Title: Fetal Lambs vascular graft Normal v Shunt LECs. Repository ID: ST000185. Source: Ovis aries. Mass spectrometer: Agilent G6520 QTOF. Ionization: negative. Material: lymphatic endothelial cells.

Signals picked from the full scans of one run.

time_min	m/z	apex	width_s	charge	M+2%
7.44	242.967	5.9e3	422	-	-
7.44	302.988	2.5e3	103	-	-
7.46	244.966	4.0e3	238	-	-
7.47	201.112	2.0e3	48	-	-
7.47	194.884	1.7e3	12	-	-
7.49	248.973	2.1e4	318	-	-
7.52	263.036	3.6e3	150	-	-
7.52	233.044	2.4e3	141	-	-
7.52	252.903	1.6e3	82	-	-
7.54	187.004	2.0e3	18	-	-
7.56	193.032	2.4e3	39	-	-
7.57	129.091	2.8e3	15	-	-
7.59	235.010	4.3e3	17	-	-
7.59	282.252	2.4e3	179	-	-
7.64	1031.979	2.6e3	228	-	-
7.64	304.987	1.8e3	114	-	-
7.69	176.047	1.8e3	8	-	-
7.72	216.925	1.7e3	35	-	-
7.74	254.902	2.1e3	35	-	-
7.74	305.217	1.8e3	205	-	-
7.74	182.964	1.7e3	85	-	-
7.76	207.009	6.6e3	427	-	-
7.76	115.076	4.8e3	12	-	-
7.82	605.997	1.8e3	234	-	-
7.87	242.176	1.5e4	11	1	-
7.89	221.023	9.3e3	387	1	-
7.92	187.008	1.8e3	18	-	-
7.96	227.201	1.9e3	58	-	-
8.12	228.162	1.7e3	11	-	-
8.29	121.030	6.2e3	15	-	-
8.39	311.168	1.7e3	53	-	-
8.42	254.900	2.0e3	91	-	-
8.49	235.005	6.5e3	8	-	-
8.69	193.031	2.0e3	11	-	-
8.72	192.994	3.7e3	53	-	-
8.82	227.202	1.7e3	26	-	-
8.84	188.940	2.6e3	93	-	-
8.96	227.199	1.6e3	7	-	-
9.01	256.236	2.4e3	115	-	-
9.12	227.201	1.8e3	81	-	-
9.19	232.924	1.8e3	10	-	-
9.21	202.990	1.7e3	72	-	-
9.24	235.006	6.4e3	175	-	-
9.31	221.015	7.6e3	11	-	-
9.41	178.977	1.9e3	8	-	-
9.42	221.011	6.9e3	21	-	-
9.46	233.045	1.8e3	56	-	-
9.51	179.007	2.5e3	6	-	-
9.57	192.997	4.4e3	16	-	-
9.67	300.991	1.7e3	60	-	-
9.79	254.900	1.8e3	46	-	-
9.87	178.977	2.4e3	18	-	-
9.91	221.006	7.0e3	24	-	-
10.01	179.012	2.4e3	29	-	-
10.24	207.005	5.3e3	19	-	-
10.36	221.005	6.8e3	21	-	-
10.39	263.035	1.7e3	130	-	-
10.47	179.011	2.2e3	19	-	-
10.59	206.997	4.4e3	7	-	-
10.72	201.025	1.9e3	51	-	-
10.72	179.009	1.8e3	23	-	-
10.82	221.001	6.7e3	11	-	-
10.99	221.020	5.6e3	16	-	-
11.01	254.900	1.7e3	87	-	-
11.07	171.136	1.8e3	15	-	-
11.07	179.011	1.8e3	19	-	-
11.11	138.869	1.6e3	197	-	-
11.16	235.005	3.8e3	71	-	-
11.19	207.004	4.1e3	49	-	-
11.19	171.137	2.0e3	42	-	-
11.22	176.988	1.9e3	26	-	-
11.34	122.967	5.7e3	121	-	-
11.37	116.962	3.0e3	202	-	-
11.42	188.939	8.6e3	92	-	-
11.49	141.016	5.9e3	107	-	-
11.49	179.012	1.8e3	9	-	-
11.51	221.019	5.4e3	59	-	-
11.51	228.932	2.7e3	67	-	-
11.52	178.978	2.7e3	205	-	-
11.57	400.794	1.6e3	21	-	-
11.59	162.970	1.7e3	20	-	-
11.66	176.988	2.4e3	55	-	-
11.74	294.902	2.5e3	68	-	-
11.74	410.826	1.7e3	36	-	-
11.84	220.988	6.8e3	59	-	-
11.96	179.010	1.9e3	51	-	-
12.06	966.001	1.4e5	364	-	-
12.06	983.994	2.4e3	34	-	-
12.09	866.006	4.0e3	304	-	-
12.19	136.871	1.9e3	305	-	-
12.39	207.003	3.8e3	48	-	-
12.41	206.972	4.9e3	118	-	-
12.49	179.010	1.8e3	26	-	-
12.67	220.988	7.3e3	35	-	-
12.79	221.019	5.8e3	35	-	-
12.94	206.972	3.7e3	13	-	-
13.17	171.138	1.7e3	154	-	-
13.19	220.988	7.3e3	10	-	-
13.19	207.000	4.0e3	12	-	-
13.57	562.034	3.5e3	13	1	-
